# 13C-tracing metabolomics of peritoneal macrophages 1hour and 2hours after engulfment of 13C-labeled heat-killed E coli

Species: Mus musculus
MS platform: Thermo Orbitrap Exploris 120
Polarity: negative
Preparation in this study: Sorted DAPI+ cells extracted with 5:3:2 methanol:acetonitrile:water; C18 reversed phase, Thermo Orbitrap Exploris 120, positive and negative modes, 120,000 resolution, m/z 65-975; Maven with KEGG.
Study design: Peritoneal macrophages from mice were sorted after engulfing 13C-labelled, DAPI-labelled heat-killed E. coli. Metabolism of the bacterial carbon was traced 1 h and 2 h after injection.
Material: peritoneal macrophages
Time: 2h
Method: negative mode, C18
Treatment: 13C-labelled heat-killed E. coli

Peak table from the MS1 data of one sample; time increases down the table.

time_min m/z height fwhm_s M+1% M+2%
2.73 389.322 3.5e5 1 - -
2.73 509.385 3.3e5 12 - -
2.73 97.328 2.4e5 4 - -
2.73 248.582 1.6e5 7 - -
2.73 125.900 1.5e5 5 - -
2.73 629.368 1.5e5 5 - -
2.73 687.544 1.4e5 5 - -
2.73 771.533 1.1e5 5 - -
2.73 741.543 9.6e4 2 - -
2.73 745.558 8.3e4 2 - -
2.73 826.560 2.8e5 8 - -
2.73 154.869 1.6e5 7 - -
2.73 568.866 1.6e5 4 - -
2.73 450.297 1.4e5 3 - -
2.73 686.970 1.4e5 3 - -
2.73 591.343 1.2e5 3 - -
2.73 758.526 9.7e4 2 - -
2.73 366.250 8.8e4 4 - -
2.73 83.025 3.8e5 2 - -
2.73 285.083 1.1e5 5 - -
2.73 284.268 1.1e5 6 - -
2.73 504.211 9.9e4 2 - -
2.73 311.981 9.6e4 2 - -
2.74 278.188 1.3e5 4 - -
2.74 389.274 1.0e5 2 - -
2.74 393.312 1.0e5 3 - -
2.74 339.327 1.0e5 3 - -
2.74 703.598 9.5e4 2 - -
2.74 371.138 9.3e4 4 - -
2.74 699.496 9.2e4 5 - -
2.74 677.449 7.4e4 2 - -
2.74 581.402 1.5e5 8 - -
2.74 80.975 1.3e5 19 - -
2.74 525.357 1.1e5 4 - -
2.74 802.555 8.7e4 3 - -
2.74 227.202 8.6e4 2 - -
2.74 382.263 7.5e4 3 - -
2.75 509.342 2.7e5 8 - -
2.75 480.310 2.3e5 5 - -
2.75 898.491 1.5e5 15 - -
